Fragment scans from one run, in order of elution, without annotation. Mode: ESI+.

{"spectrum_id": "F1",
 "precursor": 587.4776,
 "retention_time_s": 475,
 "peaks": [[552.5045, 100], [587.4786, 68], [314.2773, 58], [369.3520, 49], [313.2729, 44], [219.1395, 5], [570.5121, 4], [370.3496, 4], [239.2289, 3], [299.2064, 3], [147.1184, 3], [367.3274, 3], [367.3463, 3], [551.4941, 2]]}

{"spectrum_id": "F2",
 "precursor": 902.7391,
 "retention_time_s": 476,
 "peaks": [[867.7050, 100], [902.7334, 92], [611.4636, 26], [589.4817, 18], [573.4858, 15], [849.6912, 12], [815.6924, 9], [277.2144, 8], [575.4999, 6], [809.6553, 6], [885.7024, 5], [551.5011, 2], [801.6671, 2], [351.2534, 2]]}

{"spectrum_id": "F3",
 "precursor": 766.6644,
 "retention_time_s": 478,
 "peaks": [[397.3838, 100], [369.3526, 94], [383.3685, 24], [731.5939, 24], [335.2165, 12], [135.1163, 11], [717.5421, 11], [577.5047, 11], [264.2688, 11], [317.2129, 11], [731.6206, 10], [367.3406, 10], [59.0640, 10], [703.5596, 9]]}

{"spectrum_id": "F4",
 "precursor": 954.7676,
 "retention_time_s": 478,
 "peaks": [[901.7252, 100], [954.7582, 62], [919.7311, 21], [645.4830, 5], [575.5048, 4], [619.4717, 4], [601.5076, 3], [883.7061, 3], [545.4252, 3], [937.7154, 3], [663.4883, 3], [601.5421, 3], [621.4849, 2], [591.4874, 2]]}

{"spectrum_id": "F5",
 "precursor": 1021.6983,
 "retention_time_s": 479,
 "peaks": [[1004.6617, 100], [550.3238, 49], [768.4940, 18], [986.6528, 17], [494.2587, 7], [522.3309, 4], [1004.7572, 3], [365.2496, 3], [930.5890, 3], [219.1801, 2], [727.5703, 2], [961.5471, 2], [892.5593, 2], [438.2062, 2]]}

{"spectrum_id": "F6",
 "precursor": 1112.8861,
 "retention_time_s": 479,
 "peaks": [[369.3513, 100], [722.6039, 93], [669.5574, 29], [687.5671, 25], [1112.8812, 15], [537.4283, 8], [301.2151, 6], [319.2243, 5], [367.3362, 3], [587.4755, 3], [535.4490, 3], [525.4291, 2]]}

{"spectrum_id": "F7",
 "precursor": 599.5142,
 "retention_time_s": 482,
 "peaks": [[599.5140, 100], [59.0630, 23], [231.1011, 8], [400.3943, 4], [231.0953, 2], [409.3853, 1], [238.3004, 1]]}

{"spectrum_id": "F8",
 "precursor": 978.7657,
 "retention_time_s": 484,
 "peaks": [[978.7540, 100], [925.7240, 39], [943.7325, 25], [601.5145, 9], [663.4945, 5], [599.5035, 4], [577.5201, 4], [661.4824, 4], [845.6642, 2], [600.4996, 2], [339.2912, 2], [625.5173, 2], [623.5109, 1], [369.3482, 1]]}

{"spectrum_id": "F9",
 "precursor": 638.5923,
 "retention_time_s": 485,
 "peaks": [[603.5330, 100], [339.2895, 69], [621.5420, 8], [265.2526, 2], [341.3041, 2], [337.2710, 1]]}

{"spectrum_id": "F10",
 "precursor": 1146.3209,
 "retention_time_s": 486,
 "peaks": [[1146.3162, 100], [371.0999, 12], [355.0705, 10], [1111.2778, 10], [445.1211, 10], [429.0839, 8], [503.1066, 3], [1086.6477, 3], [281.0496, 2], [577.1258, 1], [1086.6058, 1], [341.0199, 1], [359.0230, 1], [794.1173, 1]]}

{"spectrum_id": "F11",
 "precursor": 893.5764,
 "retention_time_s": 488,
 "peaks": [[893.5726, 100], [219.1734, 46], [876.5393, 19], [820.4971, 16], [255.1390, 13], [199.0760, 11], [764.4336, 11], [858.6614, 7], [602.4489, 7], [184.0731, 5], [764.4032, 5], [575.5178, 5], [833.6816, 4], [620.4489, 4]]}

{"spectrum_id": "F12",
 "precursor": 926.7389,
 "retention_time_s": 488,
 "peaks": [[926.7367, 100], [873.6938, 31], [891.6999, 25], [575.5021, 24], [549.4839, 16], [793.6328, 10], [909.7145, 9], [635.4664, 7], [611.4666, 4], [475.3391, 3], [487.3409, 3], [743.5770, 2], [781.6404, 2], [281.1906, 2]]}

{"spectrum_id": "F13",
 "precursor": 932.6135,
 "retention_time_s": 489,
 "peaks": [[879.7403, 100], [932.6071, 36], [219.1746, 25], [876.5521, 21], [820.4849, 14], [897.7408, 13], [595.4717, 11], [255.1371, 11], [311.2010, 8], [764.4289, 7], [199.0754, 4], [613.4760, 4], [897.7025, 3], [915.6984, 3]]}

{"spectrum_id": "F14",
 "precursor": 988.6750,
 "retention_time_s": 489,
 "peaks": [[932.6104, 100], [876.5453, 49], [311.2007, 44], [219.1746, 42], [255.1366, 36], [820.4822, 24], [953.7416, 22], [577.5166, 19], [935.7285, 16], [764.4291, 9], [367.2625, 8], [679.4849, 8], [603.5332, 8], [917.7172, 6]]}

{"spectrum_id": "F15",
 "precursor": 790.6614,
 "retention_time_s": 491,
 "peaks": [[790.6498, 100], [493.3861, 14], [491.3695, 11], [601.5151, 9], [88.1141, 5], [517.3875, 5], [184.0739, 4], [773.6230, 3], [575.5037, 2], [755.6108, 1], [519.4048, 1], [603.5394, 1], [369.3460, 1], [397.3886, 1]]}

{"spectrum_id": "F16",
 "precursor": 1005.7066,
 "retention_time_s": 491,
 "peaks": [[1005.7095, 100], [932.6083, 15], [311.1975, 13], [219.1736, 9], [952.7390, 9], [876.5613, 7], [764.4322, 4], [255.1424, 4], [876.5389, 4], [578.5151, 4], [970.7471, 4], [820.4865, 3], [988.7610, 3], [423.3289, 2]]}

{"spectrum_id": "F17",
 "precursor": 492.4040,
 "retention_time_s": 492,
 "peaks": [[102.1288, 100], [419.3542, 52], [492.4026, 36], [363.1740, 35], [149.0590, 32], [475.2885, 30], [475.4118, 26], [107.0496, 20], [251.0431, 16], [163.1115, 15], [167.0717, 13], [307.1113, 12], [419.2304, 10], [149.0724, 10]]}

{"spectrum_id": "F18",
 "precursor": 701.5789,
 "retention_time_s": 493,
 "peaks": [[369.3496, 100], [383.3647, 69], [333.2075, 22], [683.5457, 21], [332.2206, 18], [315.1952, 14], [161.1336, 13], [370.3464, 12], [257.2246, 11], [149.1324, 11], [371.3577, 9], [383.3961, 9], [683.5157, 8], [121.1044, 8]]}

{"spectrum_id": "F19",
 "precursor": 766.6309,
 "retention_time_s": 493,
 "peaks": [[766.6300, 100], [397.3810, 41], [577.5154, 23], [731.5965, 14], [369.3563, 9], [493.3646, 6], [475.3768, 5], [335.2228, 5], [467.3592, 4], [713.5980, 3], [466.3643, 3], [579.5189, 3], [317.2096, 3], [492.3664, 3]]}

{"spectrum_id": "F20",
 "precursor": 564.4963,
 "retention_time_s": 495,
 "peaks": [[435.3441, 100], [165.0537, 87], [564.4882, 73], [491.4035, 61], [123.0452, 33], [221.1124, 18], [547.5015, 13], [361.1832, 12], [529.4788, 9], [547.4561, 7], [518.4545, 6], [183.0628, 6], [137.1267, 4], [239.1261, 3]]}

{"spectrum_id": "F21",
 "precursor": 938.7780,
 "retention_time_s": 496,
 "peaks": [[391.2832, 100], [548.5015, 50], [475.4119, 40], [419.3521, 18], [149.0231, 14], [279.1605, 8], [531.4760, 7], [408.3107, 5], [261.1474, 5], [575.4991, 5], [903.6913, 4], [903.7355, 4], [167.0332, 4], [579.5410, 4]]}

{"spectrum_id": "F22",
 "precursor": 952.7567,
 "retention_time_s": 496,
 "peaks": [[952.7529, 100], [575.5036, 54], [899.7082, 43], [917.7156, 25], [661.4807, 8], [637.4784, 4], [473.3237, 3], [779.6215, 3], [729.5590, 2], [935.7256, 2], [601.5205, 2], [819.6474, 2], [619.4681, 2], [307.2056, 2]]}

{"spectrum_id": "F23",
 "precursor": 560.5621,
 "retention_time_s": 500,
 "peaks": [[560.5622, 100], [151.0983, 49], [347.3105, 20], [89.0608, 17], [543.5079, 5]]}

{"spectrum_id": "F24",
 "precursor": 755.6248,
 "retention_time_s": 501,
 "peaks": [[720.5437, 100], [370.3540, 98], [369.3522, 65], [738.5594, 17], [359.2222, 14], [709.5486, 8], [702.5323, 8], [402.3275, 8], [351.2018, 8], [352.2013, 7], [341.2089, 6], [368.3397, 5], [401.3236, 5], [59.0630, 5]]}

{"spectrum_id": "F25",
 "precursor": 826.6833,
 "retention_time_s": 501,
 "peaks": [[809.6255, 100], [575.4995, 99], [815.6979, 82], [553.3843, 50], [778.6000, 30], [184.0736, 26], [529.3804, 17], [816.6926, 8], [791.6587, 7], [605.5472, 6], [654.6232, 6], [337.2668, 5], [614.6190, 5], [467.3717, 5]]}

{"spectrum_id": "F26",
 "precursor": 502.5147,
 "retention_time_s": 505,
 "peaks": [[502.5112, 100], [107.0722, 56], [289.2800, 27], [485.5175, 27], [89.0608, 26], [303.2929, 21], [485.3368, 15], [485.4881, 13], [359.2130, 11], [467.4071, 9], [133.0877, 8], [88.1154, 8]]}

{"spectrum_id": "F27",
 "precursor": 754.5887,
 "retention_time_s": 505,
 "peaks": [[369.3515, 100], [754.5878, 83], [719.5379, 27], [737.5571, 6], [351.2017, 4], [161.1324, 4], [147.1165, 4], [243.2119, 3], [736.5837, 3], [401.3224, 3], [287.2744, 3], [135.1168, 2], [257.2260, 2], [333.1941, 2]]}

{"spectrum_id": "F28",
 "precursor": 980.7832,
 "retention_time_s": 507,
 "peaks": [[980.7714, 100], [927.7364, 45], [945.7560, 20], [603.5317, 17], [601.5147, 5], [663.4943, 5], [575.5045, 4], [665.5201, 2], [807.6552, 2], [664.5106, 2], [963.7256, 2], [629.5578, 2], [339.2901, 2], [369.3548, 2]]}

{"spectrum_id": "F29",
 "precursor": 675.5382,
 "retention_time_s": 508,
 "peaks": [[369.3566, 100], [307.1980, 28], [616.1908, 27], [658.5157, 21], [369.3372, 20], [312.3177, 19], [658.4668, 14], [59.0652, 12], [175.1472, 11], [658.4849, 10], [229.1900, 8], [369.4006, 5], [59.0600, 2]]}

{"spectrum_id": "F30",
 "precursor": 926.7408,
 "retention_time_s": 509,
 "peaks": [[926.7357, 100], [629.4748, 43], [891.7032, 17], [909.7120, 15], [575.5020, 14], [599.4998, 14], [635.4658, 7], [577.5145, 4], [873.6910, 4], [293.2101, 4], [627.4583, 4], [549.4778, 4], [631.4948, 3], [611.4644, 3]]}

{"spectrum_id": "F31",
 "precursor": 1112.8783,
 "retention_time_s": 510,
 "peaks": [[369.3516, 100], [722.6048, 57], [687.5678, 29], [1112.8717, 29], [537.4286, 14], [319.2267, 8], [669.5565, 7], [535.4511, 6], [301.2164, 4], [391.2857, 3], [686.5569, 2], [415.2101, 2], [721.6043, 2], [370.3571, 1]]}

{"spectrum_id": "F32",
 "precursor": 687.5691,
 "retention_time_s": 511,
 "peaks": [[369.3500, 100], [687.5682, 94], [319.2255, 15], [669.5511, 9], [301.2164, 5], [147.1162, 3], [161.1330, 3], [243.2137, 2], [670.6127, 2], [247.2426, 2], [257.2366, 2], [367.3362, 2], [175.1486, 2], [149.1331, 2]]}

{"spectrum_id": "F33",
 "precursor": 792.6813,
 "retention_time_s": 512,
 "peaks": [[792.6748, 100], [493.3874, 39], [603.5331, 13], [88.1135, 12], [519.4033, 9], [775.6436, 3], [577.5161, 2], [495.4051, 1], [491.3691, 1], [265.2547, 1], [155.1046, 1], [467.3733, 1], [790.1067, 1]]}

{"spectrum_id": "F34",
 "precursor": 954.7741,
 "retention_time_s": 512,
 "peaks": [[954.7703, 100], [577.5162, 87], [901.7217, 63], [919.7303, 32], [663.4929, 13], [637.4783, 6], [603.5301, 5], [821.6621, 5], [575.4987, 4], [307.2055, 4], [937.7400, 3], [576.5026, 3], [645.4840, 3], [809.6534, 3]]}

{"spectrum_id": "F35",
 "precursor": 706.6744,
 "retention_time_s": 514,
 "peaks": [[370.3558, 100], [706.6750, 93], [369.3503, 75], [337.2360, 24], [689.5734, 19], [371.3672, 16], [338.2376, 14], [688.5597, 13], [301.2116, 10], [59.0622, 9], [319.2289, 8], [161.1312, 6], [336.2124, 5], [287.2756, 5]]}

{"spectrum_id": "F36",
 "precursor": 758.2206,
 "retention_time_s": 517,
 "peaks": [[758.2181, 100], [281.0496, 15], [503.1063, 13], [429.0884, 9], [341.0177, 6], [415.0366, 5], [355.0711, 5], [221.0844, 3], [299.0616, 3], [184.0735, 2], [359.0299, 2], [326.9642, 2], [295.1015, 1], [147.0659, 1]]}

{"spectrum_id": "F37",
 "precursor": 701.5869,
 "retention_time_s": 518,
 "peaks": [[369.3518, 100], [333.2047, 28], [370.3542, 19], [371.3583, 16], [666.5834, 8], [372.3638, 7], [161.1317, 6], [315.1950, 6], [383.3671, 5], [243.2116, 3], [147.1175, 3], [683.5938, 3], [135.1172, 3], [296.2294, 3]]}

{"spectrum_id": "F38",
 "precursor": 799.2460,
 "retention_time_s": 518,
 "peaks": [[799.2458, 100], [391.2845, 32], [392.2861, 25], [149.0235, 11], [59.0633, 11], [781.5502, 3], [279.1545, 2], [184.0768, 2], [261.1498, 2], [167.0318, 2], [113.1331, 2], [150.0265, 2], [409.3164, 2], [262.1512, 2]]}

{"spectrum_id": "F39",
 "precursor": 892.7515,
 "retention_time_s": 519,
 "peaks": [[857.7200, 100], [875.6965, 93], [601.5077, 71], [733.5952, 63], [615.4929, 55], [563.5037, 53], [575.4724, 24], [577.5106, 20], [491.3745, 19], [833.6046, 17], [369.3529, 15], [839.7270, 14], [589.4767, 12], [589.4945, 12]]}

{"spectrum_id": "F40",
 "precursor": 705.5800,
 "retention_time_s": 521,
 "peaks": [[705.5728, 100], [369.3513, 38], [337.2368, 14], [370.3546, 4], [336.2232, 2], [319.2266, 2], [335.2201, 2], [371.3576, 2], [301.2159, 1], [161.1321, 1], [688.5705, 1], [368.3367, 1], [243.2100, 1], [147.1171, 1]]}

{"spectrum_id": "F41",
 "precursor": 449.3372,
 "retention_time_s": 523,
 "peaks": [[449.3338, 100], [59.0638, 77]]}

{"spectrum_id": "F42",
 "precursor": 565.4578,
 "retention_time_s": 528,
 "peaks": [[369.3515, 100], [397.3730, 57], [287.2790, 17], [565.4541, 16], [548.5477, 9], [179.1085, 8], [397.3984, 8], [137.1308, 7], [243.2180, 6], [233.2244, 6], [117.0620, 2]]}

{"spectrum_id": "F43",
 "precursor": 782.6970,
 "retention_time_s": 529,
 "peaks": [[782.6914, 100], [102.1287, 26], [184.0726, 3], [369.3520, 3], [397.3802, 2], [103.1318, 2], [88.1140, 1], [370.3541, 1], [747.6111, 1], [509.4075, 1]]}

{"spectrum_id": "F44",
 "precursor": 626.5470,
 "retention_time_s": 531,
 "peaks": [[369.3513, 100], [626.5558, 14], [241.1775, 12], [161.1349, 6], [609.5351, 6], [243.2102, 4], [367.3178, 4], [109.1040, 4], [591.5409, 3], [591.6027, 3], [215.1772, 3], [609.5106, 3], [233.2240, 2], [229.1962, 2]]}

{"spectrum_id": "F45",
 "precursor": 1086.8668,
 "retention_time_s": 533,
 "peaks": [[369.3512, 100], [696.5888, 63], [1086.8528, 45], [679.5610, 34], [311.2216, 24], [293.2100, 14], [912.7326, 4], [391.2770, 4], [877.7137, 3], [368.1673, 2], [391.2920, 2], [597.4817, 2], [599.4953, 1], [912.7780, 1]]}

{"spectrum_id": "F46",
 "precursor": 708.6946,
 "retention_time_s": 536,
 "peaks": [[708.6940, 100], [59.0629, 10], [632.6279, 5], [369.3489, 4], [368.3395, 3], [411.3425, 2], [409.3316, 2], [367.3431, 2], [371.3572, 2], [575.4972, 2], [370.3526, 2], [672.6152, 1], [673.6064, 1], [372.3628, 1]]}

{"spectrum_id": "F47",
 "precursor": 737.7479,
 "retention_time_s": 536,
 "peaks": [[737.7466, 100], [88.1139, 32], [632.6319, 21], [384.3676, 9], [650.6450, 8], [383.3662, 6], [264.2675, 4], [614.6191, 3], [702.5705, 2], [370.3517, 2], [369.3511, 1], [720.5925, 1], [59.0633, 1], [720.5140, 1]]}

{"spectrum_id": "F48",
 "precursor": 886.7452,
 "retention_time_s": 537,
 "peaks": [[851.7075, 100], [886.7410, 57], [575.4972, 14], [869.7065, 11], [595.4680, 10], [571.4727, 5], [259.2057, 4], [573.4868, 3], [597.4818, 2], [589.4720, 2], [549.4825, 2], [614.4928, 2], [615.4853, 2], [868.7510, 2]]}

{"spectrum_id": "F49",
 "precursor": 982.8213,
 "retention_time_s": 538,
 "peaks": [[982.8103, 100], [947.7645, 13], [929.7550, 12], [605.5480, 11], [665.5140, 8], [603.5335, 8], [88.1139, 4], [965.7301, 2], [797.6425, 2], [667.5276, 2], [799.6500, 2], [965.7045, 2], [663.4840, 2], [601.5055, 1]]}

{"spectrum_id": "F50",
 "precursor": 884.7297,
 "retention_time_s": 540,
 "peaks": [[867.7018, 100], [884.7237, 81], [611.4615, 23], [613.4765, 23], [573.4850, 22], [587.4641, 20], [575.4990, 19], [849.6945, 17], [589.4816, 11], [549.4846, 9], [277.2169, 8], [523.4705, 5], [585.4529, 4], [219.1741, 3]]}

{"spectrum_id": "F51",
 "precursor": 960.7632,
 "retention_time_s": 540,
 "peaks": [[960.7524, 100], [925.7249, 43], [599.4998, 19], [943.7365, 6], [623.4989, 6], [625.5183, 5], [645.4851, 3], [621.4872, 3], [339.2880, 2], [309.2229, 2], [337.2726, 1], [613.4822, 1], [649.5168, 1], [663.4990, 1]]}

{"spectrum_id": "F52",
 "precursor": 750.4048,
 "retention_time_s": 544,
 "peaks": [[709.3751, 100], [397.3824, 67], [88.1136, 32], [369.3505, 18], [750.4088, 15], [715.5945, 5], [701.5493, 4], [319.2235, 2], [161.1336, 2], [301.2105, 2], [395.3635, 2], [733.5945, 2], [175.1487, 2], [163.0755, 2]]}

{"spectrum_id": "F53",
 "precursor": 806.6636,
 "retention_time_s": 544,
 "peaks": [[806.6680, 100], [369.3507, 64], [669.5635, 23], [687.5636, 10], [301.2190, 5], [102.1282, 3], [746.5809, 3], [319.2309, 2], [771.6224, 2], [88.1143, 2], [789.6526, 2], [215.1813, 2], [184.0739, 2], [367.3356, 2]]}

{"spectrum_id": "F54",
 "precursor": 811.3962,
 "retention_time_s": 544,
 "peaks": [[811.3987, 100], [709.3734, 32], [709.5464, 10], [184.0741, 8], [752.5314, 2], [102.1294, 2], [341.2117, 2], [794.6711, 2], [709.6003, 1], [369.3597, 1], [370.3434, 1], [369.3708, 1], [753.6081, 1], [707.1418, 1]]}

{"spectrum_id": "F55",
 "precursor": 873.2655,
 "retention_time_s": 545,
 "peaks": [[855.7224, 100], [873.2652, 59], [786.6003, 31], [575.4692, 28], [856.6995, 28], [856.7357, 20], [613.4828, 19], [184.0736, 15], [577.5018, 13], [599.4948, 12], [561.4906, 12], [614.4791, 10], [599.4703, 9], [614.4924, 8]]}

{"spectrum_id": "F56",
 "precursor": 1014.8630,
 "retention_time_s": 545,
 "peaks": [[979.7620, 100], [102.1289, 45], [652.5308, 28], [954.6789, 20], [369.3519, 19], [979.8136, 16], [653.5447, 15], [651.5402, 15], [652.5184, 13], [143.1167, 12], [961.7631, 11], [894.6919, 10], [352.3542, 10], [937.7003, 10]]}

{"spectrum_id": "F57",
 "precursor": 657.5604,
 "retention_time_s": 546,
 "peaks": [[369.3520, 100], [370.3539, 88], [657.5580, 83], [622.5677, 31], [289.2255, 7], [161.1316, 5], [147.1191, 4], [243.2050, 4], [440.3757, 3], [309.0403, 3], [639.6085, 3], [259.2411, 3], [165.1634, 3], [149.1273, 2]]}

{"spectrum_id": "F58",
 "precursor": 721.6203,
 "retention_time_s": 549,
 "peaks": [[721.6115, 100], [370.3540, 23], [369.3492, 19], [59.0633, 8], [686.5648, 4], [704.5781, 3], [686.6158, 3], [336.2214, 2], [580.5427, 2], [318.2082, 2], [335.2301, 1], [719.3290, 1], [385.3710, 1], [384.3664, 1]]}

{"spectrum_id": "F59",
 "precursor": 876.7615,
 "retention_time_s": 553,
 "peaks": [[841.7229, 100], [876.7521, 62], [563.4997, 23], [599.5007, 16], [559.4693, 10], [823.7175, 8], [585.4857, 7], [261.2209, 5], [859.7027, 5], [573.4860, 5], [369.3463, 4], [571.4533, 3], [243.2127, 3], [603.5269, 2]]}

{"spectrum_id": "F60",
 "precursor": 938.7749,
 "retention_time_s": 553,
 "peaks": [[903.7369, 100], [938.7736, 58], [575.5002, 19], [577.5111, 15], [601.5164, 14], [647.4989, 13], [603.5289, 11], [623.4969, 9], [576.5043, 6], [621.4841, 4], [921.7375, 4], [311.2361, 3], [920.7681, 2], [885.7253, 2]]}

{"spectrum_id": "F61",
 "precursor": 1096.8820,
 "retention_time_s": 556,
 "peaks": [[369.3508, 100], [671.5714, 55], [706.6093, 44], [1096.8824, 29], [391.2812, 12], [367.3348, 8], [303.2312, 8], [688.5966, 3], [149.0246, 1], [161.1326, 1]]}

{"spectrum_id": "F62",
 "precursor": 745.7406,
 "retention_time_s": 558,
 "peaks": [[745.7390, 100], [88.1138, 86], [384.3695, 5], [383.3654, 4], [370.3517, 1], [369.3481, 1]]}

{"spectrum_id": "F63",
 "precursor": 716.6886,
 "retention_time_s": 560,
 "peaks": [[716.6905, 100], [59.0635, 28], [699.5627, 10], [383.3647, 10], [369.3490, 8], [381.3510, 6], [680.6268, 3], [317.2137, 3], [699.6004, 3], [698.5526, 2], [88.1125, 2], [175.1434, 2], [680.6078, 2], [319.2324, 2]]}

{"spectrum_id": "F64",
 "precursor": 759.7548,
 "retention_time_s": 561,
 "peaks": [[102.1291, 100], [759.7549, 89], [184.0732, 87], [185.0759, 15], [696.5712, 7], [369.3510, 5], [699.5944, 5], [219.1732, 5], [672.5297, 4], [699.5549, 4], [398.3887, 3], [741.6205, 3], [370.3569, 3]]}

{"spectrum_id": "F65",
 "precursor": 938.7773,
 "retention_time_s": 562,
 "peaks": [[577.5168, 100], [903.7385, 66], [938.7736, 57], [921.7438, 10], [647.5002, 9], [621.4841, 8], [309.2214, 6], [603.5317, 5], [575.5004, 4], [291.2109, 2], [920.7631, 2], [339.2892, 2], [639.4938, 2], [601.5163, 1]]}

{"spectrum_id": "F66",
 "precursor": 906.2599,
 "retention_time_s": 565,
 "peaks": [[906.2542, 100], [870.7588, 31], [429.0893, 15], [355.0704, 11], [577.5160, 8], [871.7563, 8], [578.5203, 7], [592.5369, 6], [649.5185, 6], [600.5076, 5], [623.4977, 4], [221.0855, 4], [281.0503, 4], [650.5208, 3]]}

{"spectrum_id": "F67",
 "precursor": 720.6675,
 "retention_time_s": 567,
 "peaks": [[383.3671, 100], [685.5869, 34], [381.3501, 6], [369.3532, 5], [303.2313, 5], [161.1324, 3], [579.5389, 2], [243.2116, 2], [147.1171, 2], [382.1513, 2], [257.2256, 2], [273.2608, 2], [175.1479, 2], [233.2262, 1]]}

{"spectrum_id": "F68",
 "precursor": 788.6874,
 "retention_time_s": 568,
 "peaks": [[788.6839, 100], [102.1295, 22], [184.0749, 5], [601.5129, 3], [491.4080, 2], [489.3914, 2], [575.5015, 1], [515.4031, 1], [369.3414, 1], [573.5006, 1], [786.1191, 1], [60.0852, 1], [370.3628, 1], [786.1640, 1]]}

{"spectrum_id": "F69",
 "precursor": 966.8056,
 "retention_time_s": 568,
 "peaks": [[931.7697, 100], [966.8036, 79], [603.5314, 21], [649.5137, 17], [605.5410, 7], [604.5364, 6], [577.5157, 4], [629.5483, 3], [647.5064, 3], [311.2380, 3], [651.5261, 3], [631.5611, 2], [913.7712, 2], [339.2872, 2]]}

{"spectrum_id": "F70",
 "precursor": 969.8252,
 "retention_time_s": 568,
 "peaks": [[969.8240, 100], [934.7875, 30], [184.0741, 13], [605.5441, 3], [685.5636, 2], [650.5304, 2], [931.7830, 2], [630.5515, 2], [654.5530, 2], [652.5146, 2], [920.7446, 2], [916.8303, 2], [685.5376, 2], [685.5778, 1]]}

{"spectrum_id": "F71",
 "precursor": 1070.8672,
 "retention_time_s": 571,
 "peaks": [[663.5683, 100], [369.3515, 48], [295.2267, 37], [1070.8679, 23], [680.5956, 13], [277.2155, 5], [663.4500, 1]]}

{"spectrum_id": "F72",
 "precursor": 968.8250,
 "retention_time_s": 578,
 "peaks": [[933.7856, 100], [968.8154, 82], [651.5314, 18], [603.5328, 12], [605.5430, 9], [606.5522, 6], [607.5547, 6], [631.5615, 6], [649.5097, 4], [623.5021, 3], [577.5165, 3], [677.5520, 2], [311.2393, 2], [653.5507, 2]]}

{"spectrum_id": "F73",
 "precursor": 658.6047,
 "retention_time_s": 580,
 "peaks": [[367.3339, 100], [385.3444, 96], [623.5687, 44], [640.6212, 23], [370.3504, 22], [371.3679, 22], [384.3305, 21], [311.0368, 19], [369.3545, 18], [623.5980, 14], [239.2371, 9], [366.3213, 7], [241.1858, 7], [402.3706, 6]]}

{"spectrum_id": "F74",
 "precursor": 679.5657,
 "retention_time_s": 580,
 "peaks": [[623.5018, 100], [679.5737, 60], [567.4422, 56], [297.1479, 48], [241.0838, 44], [353.2088, 44], [511.3794, 25], [199.0741, 23], [255.1364, 11], [384.3713, 10], [369.3485, 9], [397.3424, 7], [662.6880, 7], [385.3747, 6]]}

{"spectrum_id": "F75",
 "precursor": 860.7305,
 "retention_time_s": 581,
 "peaks": [[860.7258, 100], [601.5133, 44], [603.5298, 20], [575.5005, 13], [843.7015, 12], [549.4975, 6], [843.7435, 4], [549.4786, 4], [759.5677, 4], [777.5406, 3], [603.5605, 3], [577.5168, 3], [573.4981, 3], [88.1115, 2]]}

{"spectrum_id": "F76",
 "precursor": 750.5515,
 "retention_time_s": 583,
 "peaks": [[750.5524, 100], [88.1136, 61], [715.6544, 43], [370.3544, 24], [369.3503, 23], [59.0626, 19], [677.5562, 18], [371.3579, 17], [733.6187, 15], [527.4512, 13], [673.5759, 11], [733.6604, 8], [339.2912, 7], [453.4294, 5]]}

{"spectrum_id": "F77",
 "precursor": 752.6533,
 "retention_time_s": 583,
 "peaks": [[623.5030, 100], [679.5624, 61], [88.1130, 60], [735.6184, 30], [567.4393, 30], [297.1490, 29], [353.2089, 27], [241.0891, 25], [507.4404, 20], [493.4251, 19], [453.3874, 15], [734.7457, 13], [717.6605, 12], [481.4242, 11]]}

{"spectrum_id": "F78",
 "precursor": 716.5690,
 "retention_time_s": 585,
 "peaks": [[369.3500, 100], [397.3826, 14], [670.5563, 13], [398.3955, 8], [398.3785, 6], [319.2224, 5], [161.1339, 3], [675.5405, 3], [370.3605, 2], [368.1721, 2], [320.2245, 2], [287.2759, 2], [147.1189, 2], [302.2171, 2]]}

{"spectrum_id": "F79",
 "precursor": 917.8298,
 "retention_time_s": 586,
 "peaks": [[900.7681, 100], [618.5148, 29], [616.4986, 25], [606.5522, 17], [617.5134, 13], [615.4953, 11], [882.7573, 9], [605.5479, 8], [604.5363, 8], [277.2162, 7], [644.5310, 5], [590.4810, 4], [603.5319, 4], [602.5192, 3]]}

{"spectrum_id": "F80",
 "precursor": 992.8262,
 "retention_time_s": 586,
 "peaks": [[631.5638, 100], [957.7898, 94], [647.5007, 74], [975.7768, 27], [975.8170, 23], [369.3483, 12], [309.2204, 9], [975.7304, 7], [645.4771, 6], [619.5290, 6], [695.5031, 5], [671.5472, 5], [673.5158, 4], [989.6547, 4]]}

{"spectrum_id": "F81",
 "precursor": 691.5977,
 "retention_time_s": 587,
 "peaks": [[397.3827, 100], [691.5947, 95], [295.2260, 30], [277.2172, 15], [369.3565, 8], [371.3631, 4], [315.3072, 4], [370.3572, 4], [161.1316, 4], [323.2595, 3], [135.1170, 3], [397.4228, 3], [179.1410, 2], [369.3398, 2]]}

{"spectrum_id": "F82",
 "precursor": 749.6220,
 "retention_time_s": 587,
 "peaks": [[370.3549, 100], [369.3519, 88], [672.5841, 40], [59.0634, 27], [367.3369, 11], [303.2308, 9], [304.2349, 7], [689.5896, 6], [384.3672, 6], [368.3419, 6], [288.2995, 5], [259.2431, 5], [747.2506, 4], [147.1196, 4]]}

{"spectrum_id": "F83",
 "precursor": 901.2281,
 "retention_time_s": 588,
 "peaks": [[901.2264, 100], [616.4949, 22], [596.7689, 21], [597.7864, 19], [612.8806, 17], [865.7642, 15], [563.5259, 15], [883.7736, 12], [606.5468, 8], [617.5273, 6], [277.2088, 6], [618.4991, 5], [618.5413, 5], [615.5078, 5]]}

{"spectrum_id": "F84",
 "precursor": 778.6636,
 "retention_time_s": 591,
 "peaks": [[743.6138, 100], [761.6240, 23], [491.3371, 20], [473.3292, 15], [88.1136, 14], [237.0420, 11], [221.0460, 9], [479.3068, 9], [725.5914, 6], [507.4425, 6], [369.3500, 5], [731.5748, 5], [760.6533, 5], [209.0092, 4]]}

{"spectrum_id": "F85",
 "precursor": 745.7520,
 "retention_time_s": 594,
 "peaks": [[745.7454, 100], [88.1123, 23], [709.5482, 14], [377.2616, 12], [685.4105, 8], [397.3802, 8], [369.3431, 7], [709.5797, 6], [687.5608, 6], [687.5817, 6], [685.5453, 6], [59.0624, 6], [341.2006, 6], [184.0751, 4]]}

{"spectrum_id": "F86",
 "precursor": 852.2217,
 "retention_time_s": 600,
 "peaks": [[852.2241, 100], [849.6912, 33], [548.7729, 32], [547.7634, 20], [611.8774, 16], [612.8775, 14], [549.7800, 13], [546.7805, 9], [816.6542, 6], [594.4647, 4], [849.7411, 4], [647.5638, 3], [613.8856, 2], [569.4671, 2]]}

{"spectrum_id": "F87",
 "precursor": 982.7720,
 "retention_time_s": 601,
 "peaks": [[982.7828, 100], [965.7371, 30], [900.7134, 16], [637.5118, 7], [965.8387, 6], [947.7992, 4], [657.4944, 4], [369.3564, 3], [291.2406, 2], [876.7325, 2], [947.7778, 2], [683.4992, 2], [656.4903, 2], [899.7180, 2]]}

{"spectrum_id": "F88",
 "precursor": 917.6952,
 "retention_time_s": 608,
 "peaks": [[917.6918, 100], [88.1129, 11], [89.1181, 1], [900.7318, 1], [369.3506, 1], [840.5078, 1], [602.5186, 1], [882.7683, 1], [102.1296, 1], [658.5823, 1], [602.4945, 1]]}

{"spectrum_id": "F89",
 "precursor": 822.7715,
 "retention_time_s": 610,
 "peaks": [[549.4782, 100], [577.5071, 90], [548.4733, 71], [576.5044, 67], [525.4770, 63], [524.4741, 60], [551.4912, 41], [523.4669, 37], [550.4871, 36], [547.4708, 23], [522.4587, 17], [575.4993, 16], [578.5213, 5], [805.7186, 5]]}

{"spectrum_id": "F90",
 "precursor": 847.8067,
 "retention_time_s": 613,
 "peaks": [[574.4882, 100], [550.4880, 93], [576.5031, 91], [549.4849, 57], [573.4849, 54], [575.5001, 49], [548.4729, 37], [602.5199, 37], [830.7263, 28], [547.4698, 21], [601.5157, 15], [552.5034, 7], [578.5178, 6], [812.7144, 5]]}

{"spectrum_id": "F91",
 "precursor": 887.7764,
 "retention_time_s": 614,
 "peaks": [[887.7739, 100], [582.8354, 10], [59.0637, 6], [581.8315, 6], [614.8869, 5], [575.4967, 4], [599.4973, 4], [601.5137, 3], [613.8867, 2], [573.4867, 2], [855.7388, 2], [577.5113, 1], [786.5931, 1], [870.7397, 1]]}

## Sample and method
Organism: Rattus norvegicus
Sample: treatment: caloric restriction 40%; method: reversed phase LC-QTOF; material: plasma; genotype: high capacity runner; time: 52 weeks of diet; feeding state: Fast
Data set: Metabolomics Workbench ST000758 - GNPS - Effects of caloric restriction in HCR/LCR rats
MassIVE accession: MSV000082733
